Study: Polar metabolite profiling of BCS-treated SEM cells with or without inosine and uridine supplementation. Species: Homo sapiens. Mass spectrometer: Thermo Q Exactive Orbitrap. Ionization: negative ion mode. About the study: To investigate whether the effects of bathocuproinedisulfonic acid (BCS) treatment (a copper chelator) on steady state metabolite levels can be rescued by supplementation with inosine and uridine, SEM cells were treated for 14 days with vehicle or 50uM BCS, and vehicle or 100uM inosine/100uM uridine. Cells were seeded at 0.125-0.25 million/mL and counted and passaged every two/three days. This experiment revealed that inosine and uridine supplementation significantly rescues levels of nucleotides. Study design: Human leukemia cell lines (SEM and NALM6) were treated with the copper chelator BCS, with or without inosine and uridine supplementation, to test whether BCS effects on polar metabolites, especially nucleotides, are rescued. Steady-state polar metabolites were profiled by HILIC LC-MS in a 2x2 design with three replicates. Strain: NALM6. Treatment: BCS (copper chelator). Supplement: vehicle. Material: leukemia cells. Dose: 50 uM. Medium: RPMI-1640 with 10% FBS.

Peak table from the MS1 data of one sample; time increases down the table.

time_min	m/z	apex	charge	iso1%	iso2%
0.36	486.136	2.4e4	-	-	-
0.36	169.027	2.2e4	-	-	-
0.38	371.974	2.8e4	-	-	-
0.38	105.990	2.1e4	-	-	-
0.40	744.956	2.3e4	-	-	-
0.42	260.918	2.3e4	-	-	-
0.44	253.145	2.6e4	-	-	-
0.44	473.282	2.4e4	-	-	-
0.46	139.011	3.4e4	-	-	-
0.46	380.977	3.0e4	-	-	-
0.46	241.145	2.1e4	-	-	-
0.48	289.029	2.7e4	-	-	-
0.48	420.855	2.0e4	-	-	-
0.50	309.101	2.4e4	-	-	-
0.50	257.212	2.3e4	-	-	-
0.52	352.991	2.4e4	-	-	-
0.52	239.060	2.3e4	-	-	-
0.52	104.036	2.3e4	-	-	-
0.54	190.017	2.5e4	-	-	-
0.54	185.004	2.4e4	-	-	-
0.54	141.094	2.3e4	-	-	-
0.54	488.962	2.2e4	-	-	-
0.56	197.978	2.5e4	-	-	-
0.56	206.047	2.2e4	-	-	-
0.58	396.970	7.2e4	-	-	-
0.58	299.259	3.0e4	-	-	-
0.60	171.001	4.3e4	-	-	-
0.60	145.042	2.0e4	-	-	-
0.62	149.037	3.0e4	-	-	-
0.62	179.996	2.2e4	-	-	-
0.64	200.987	3.6e4	-	-	-
0.64	122.037	3.2e4	-	-	-
0.64	293.140	2.2e4	-	-	-
0.64	193.026	2.1e4	-	-	-
0.66	127.053	2.6e4	-	-	-
0.68	94.977	2.6e4	-	-	-
0.68	282.252	2.2e4	-	-	-
0.70	133.042	2.7e4	-	-	-
0.70	198.987	2.4e4	-	-	-
0.70	168.083	2.1e4	-	-	-
0.72	138.032	2.3e4	-	-	-
0.74	82.041	2.8e4	-	-	-
0.74	214.000	2.2e4	-	-	-
0.74	112.017	2.1e4	-	-	-
0.74	95.005	2.0e4	-	-	-
0.76	106.042	3.0e5	-	-	-
0.76	132.058	9.2e4	-	-	-
0.76	134.037	5.6e4	-	-	-
0.76	121.053	4.7e4	-	-	-
0.76	110.037	4.4e4	-	-	-
0.76	150.069	4.2e4	-	-	-
0.76	139.011	3.3e4	-	-	-
0.76	97.041	3.1e4	-	-	-
0.76	368.317	2.4e4	-	-	-
0.76	135.058	2.3e4	-	-	-
0.78	127.016	2.1e4	-	-	-
0.80	202.002	2.2e4	-	-	-
0.82	164.985	2.8e4	-	-	-
0.82	192.024	2.8e4	-	-	-
0.82	142.052	2.3e4	-	-	-
0.84	112.989	1.3e5	-	-	-
0.84	84.951	2.7e4	-	-	-
0.84	253.145	2.3e4	-	-	-
0.86	124.005	4.4e4	-	-	-
0.86	440.872	2.9e4	-	-	-
0.86	283.192	2.9e4	-	-	-
0.86	170.981	2.7e4	-	-	-
0.86	270.207	2.3e4	-	-	-
0.88	94.977	3.3e4	-	-	-
0.88	279.233	3.3e4	-	-	-
0.88	197.978	2.8e4	-	-	-
0.88	694.960	2.8e4	-	-	-
0.88	213.150	2.5e4	-	-	-
0.88	224.057	2.3e4	-	-	-
0.88	102.020	2.1e4	-	-	-
0.90	98.949	5.6e4	-	-	-
0.90	173.083	3.4e4	-	-	-
0.90	92.027	3.2e4	-	-	-
0.90	141.094	3.2e4	-	-	-
0.90	285.271	2.2e4	-	-	-
0.90	105.990	2.1e4	-	-	-
0.90	750.549	2.1e4	-	-	-
0.90	90.028	2.0e4	-	-	-
0.92	129.021	5.8e5	-	-	-
0.92	169.015	3.7e4	-	-	-
0.92	143.036	3.4e4	-	-	-
0.92	145.042	3.0e4	-	-	-
0.92	100.946	2.2e4	-	-	-
0.92	172.026	2.2e4	-	-	-
0.94	138.021	7.4e5	-	-	-
0.94	241.145	2.7e4	-	-	-
0.94	275.979	2.5e4	-	-	-
0.94	238.128	2.4e4	-	-	-
0.96	167.000	2.8e4	-	-	-
0.96	164.000	2.7e4	-	-	-
0.96	471.118	2.7e4	-	-	-
0.96	302.928	2.7e4	-	-	-
0.96	223.029	2.4e4	-	-	-
0.96	194.047	2.2e4	-	-	-
0.98	215.093	2.3e4	-	-	-
0.98	95.986	2.1e4	-	-	-
1.00	128.037	7.0e5	-	-	-
1.00	149.110	2.5e4	-	-	-
1.00	137.045	2.4e4	-	-	-
1.00	141.057	2.1e4	-	-	-
1.02	173.047	2.6e4	-	-	-
1.02	113.062	2.4e4	-	-	-
1.04	139.977	2.8e4	-	-	-
1.04	365.975	2.7e4	-	-	-
1.04	94.984	2.6e4	-	-	-
1.04	337.311	2.2e4	-	-	-
1.06	530.466	3.5e4	-	-	-
1.06	169.027	2.2e4	-	-	-
1.08	440.872	2.7e4	-	-	-
1.08	238.109	2.3e4	-	-	-
1.10	112.989	1.3e5	-	-	-
1.10	187.135	3.3e4	-	-	-
1.10	209.003	2.7e4	-	-	-
1.10	694.960	2.6e4	-	-	-
1.12	106.042	6.1e5	-	-	-
1.12	91.030	1.0e5	-	-	-
1.12	107.037	8.1e4	-	-	-
1.12	148.053	6.9e4	-	-	-
1.12	92.026	6.4e4	-	-	-
1.12	110.037	5.4e4	-	-	-
1.12	130.042	4.8e4	-	-	-
1.12	105.047	4.3e4	-	-	-
1.12	82.041	4.2e4	-	-	-
1.12	111.058	3.2e4	-	-	-
1.12	118.043	3.0e4	-	-	-
1.12	133.042	2.8e4	-	-	-
1.12	170.120	2.8e4	-	-	-
1.12	145.088	2.7e4	-	-	-
1.12	214.072	2.5e4	-	-	-
1.14	139.011	2.8e4	-	-	-
1.14	264.160	2.5e4	-	-	-
1.14	235.943	2.2e4	-	-	-
1.16	129.021	6.9e5	-	-	-
1.16	529.462	8.1e4	-	-	-
1.16	127.041	2.8e4	-	-	-
1.16	260.918	2.5e4	-	-	-
1.16	282.252	2.3e4	-	-	-
1.18	112.989	1.2e5	-	-	-
1.18	186.105	3.4e4	-	-	-
1.18	97.041	2.9e4	-	-	-
1.20	112.000	2.7e4	-	-	-
1.20	154.052	2.4e4	-	-	-
1.20	105.990	2.3e4	-	-	-
1.20	215.998	2.1e4	-	-	-
1.20	872.606	2.0e4	-	-	-
1.22	170.981	2.8e4	-	-	-
1.22	185.004	2.2e4	-	-	-
1.22	191.109	2.2e4	-	-	-
1.22	174.956	2.1e4	-	-	-
1.24	138.021	7.6e5	-	-	-
1.24	73.017	3.2e4	-	-	-
1.24	257.212	2.9e4	-	-	-
1.24	295.137	2.3e4	-	-	-
1.24	161.047	2.2e4	-	-	-
1.24	72.009	2.2e4	-	-	-
1.26	139.011	3.2e4	-	-	-
1.26	79.957	2.8e4	-	-	-
1.26	167.000	2.1e4	-	-	-
1.28	217.043	4.7e4	-	-	-
1.28	365.009	3.1e4	-	-	-
1.28	202.002	2.9e4	-	-	-
1.28	207.140	2.2e4	-	-	-
1.30	211.207	2.4e4	-	-	-
1.32	106.042	3.8e5	-	-	-
1.32	169.088	3.0e4	-	-	-
1.32	309.153	2.8e4	-	-	-
1.32	206.047	2.1e4	-	-	-
1.34	215.093	3.3e4	-	-	-
1.34	197.997	2.2e4	-	-	-
1.36	167.019	4.1e4	-	-	-
1.36	76.988	3.1e4	-	-	-
1.36	131.073	3.0e4	-	-	-
1.36	368.317	2.6e4	-	-	-
1.36	128.012	2.6e4	-	-	-
1.36	194.047	2.3e4	-	-	-
1.36	227.130	2.3e4	-	-	-
1.36	273.976	2.2e4	-	-	-
1.38	237.077	3.7e4	-	-	-
1.38	249.150	3.3e4	-	-	-
1.38	297.917	3.2e4	-	-	-
1.38	168.083	2.5e4	-	-	-
1.40	124.005	4.0e4	-	-	-
1.40	190.037	3.0e4	-	-	-
1.40	213.114	2.3e4	-	-	-
1.44	141.022	5.6e4	-	-	-
1.44	395.000	2.8e4	-	-	-
1.44	115.008	2.8e4	-	-	-
1.46	380.906	3.4e4	-	-	-
1.46	77.970	3.1e4	-	-	-
1.46	238.128	2.2e4	-	-	-
1.48	132.058	2.1e5	-	-	-
1.48	120.058	1.1e5	-	-	-
1.48	157.053	9.2e4	-	-	-
1.48	118.043	8.7e4	-	-	-
1.48	121.053	8.3e4	-	-	-
